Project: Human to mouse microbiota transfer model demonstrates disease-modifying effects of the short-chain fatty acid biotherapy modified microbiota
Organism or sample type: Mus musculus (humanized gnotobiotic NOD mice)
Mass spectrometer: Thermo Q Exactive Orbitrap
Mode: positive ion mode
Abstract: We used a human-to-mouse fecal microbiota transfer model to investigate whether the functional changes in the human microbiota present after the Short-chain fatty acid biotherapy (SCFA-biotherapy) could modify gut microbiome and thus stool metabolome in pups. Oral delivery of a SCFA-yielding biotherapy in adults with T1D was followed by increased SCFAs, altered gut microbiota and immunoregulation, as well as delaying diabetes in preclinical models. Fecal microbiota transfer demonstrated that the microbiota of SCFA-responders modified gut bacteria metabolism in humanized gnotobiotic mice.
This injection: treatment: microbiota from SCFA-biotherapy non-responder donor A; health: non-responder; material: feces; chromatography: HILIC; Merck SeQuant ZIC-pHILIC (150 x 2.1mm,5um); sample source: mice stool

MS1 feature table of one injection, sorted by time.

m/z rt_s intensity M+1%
210.0976 854 2.0e6 -
344.1552 854 1.0e6 -
148.0485 855 1.2e6 -
254.0645 855 1.2e6 -
394.2090 855 1.2e6 -
180.0871 856 3.1e6 -
318.1306 856 2.3e6 -
426.1988 856 1.6e6 -
401.1664 856 1.1e6 -
198.0880 856 9.2e5 -
174.0878 857 2.6e6 -
154.0978 857 1.3e6 -
386.1920 858 3.2e6 -
341.1705 858 2.8e6 -
278.1504 858 2.0e6 -
321.1296 858 1.9e6 -
423.2246 858 1.3e6 -
149.0582 858 9.6e5 -
241.1186 858 9.5e5 -
220.0820 859 2.6e6 -
190.1192 859 2.4e6 -
148.0511 859 1.6e6 -
192.0248 859 9.8e5 -
88.0393 861 4.2e6 -
387.1891 861 1.8e6 -
333.1651 861 1.0e6 -
263.1242 862 2.1e6 -
285.1579 862 1.4e6 -
227.0751 862 1.0e6 -
296.1973 862 9.4e5 -
311.1604 863 3.5e6 -
273.1083 863 2.8e6 -
352.1871 863 2.2e6 -
170.0427 863 1.9e6 -
191.0749 863 1.5e6 -
442.2191 863 9.8e5 -
302.1707 864 1.8e6 -
262.1223 864 1.5e6 -
430.1850 864 1.1e6 -
240.0481 864 3.3e6 -
384.2129 864 2.5e6 25
332.1610 864 2.5e6 -
365.1825 864 2.4e6 21
256.0933 864 2.2e6 -
148.0732 864 1.7e6 -
255.0979 864 1.1e6 -
372.2250 864 9.3e5 -
279.1555 865 1.9e6 -
466.2302 865 1.3e6 -
198.0438 865 1.3e6 -
277.1227 866 2.7e6 -
398.2051 866 2.6e6 -
357.1851 866 1.4e6 -
370.1721 866 1.1e6 -
174.1606 866 9.0e5 -
222.1341 867 2.1e6 -
220.1185 867 1.8e6 -
359.1574 867 1.6e6 -
337.2128 867 1.2e6 -
259.0813 867 1.2e6 -
529.2993 867 1.0e6 -
330.1764 867 9.6e5 -
437.1713 867 8.7e5 -
329.1708 868 2.2e6 -
324.1558 868 1.7e6 -
144.0658 868 1.1e6 -
300.1305 868 9.3e5 -
208.0723 869 3.3e6 -
196.0821 869 2.3e6 -
230.1326 869 1.8e6 -
204.1348 869 1.4e6 -
251.1119 869 1.3e6 -
249.1450 870 1.2e6 -
323.1452 870 8.8e5 -
236.1861 871 2.6e6 -
110.0714 871 2.0e6 -
325.1762 871 1.3e6 -
161.0923 871 1.2e6 -
247.1407 871 9.0e5 -
313.1151 872 2.3e6 -
371.1814 872 1.5e6 40
421.1448 873 1.8e6 -
244.0932 873 1.4e6 -
296.0995 873 1.2e6 -
429.1987 873 9.0e5 -
208.1186 873 8.8e5 -
165.0885 874 3.1e6 -
355.1859 874 1.3e6 -
431.1669 874 1.0e6 -
339.1552 874 1.0e6 -
262.0924 874 9.9e5 -
272.0762 874 8.9e5 -
266.0964 874 1.4e6 -
228.0983 874 1.4e6 -
280.1034 874 1.2e6 -
234.1088 874 9.5e5 -
253.1189 875 3.6e6 -
286.1766 875 3.1e6 18
178.1079 876 2.3e6 -
453.2081 877 1.4e6 -
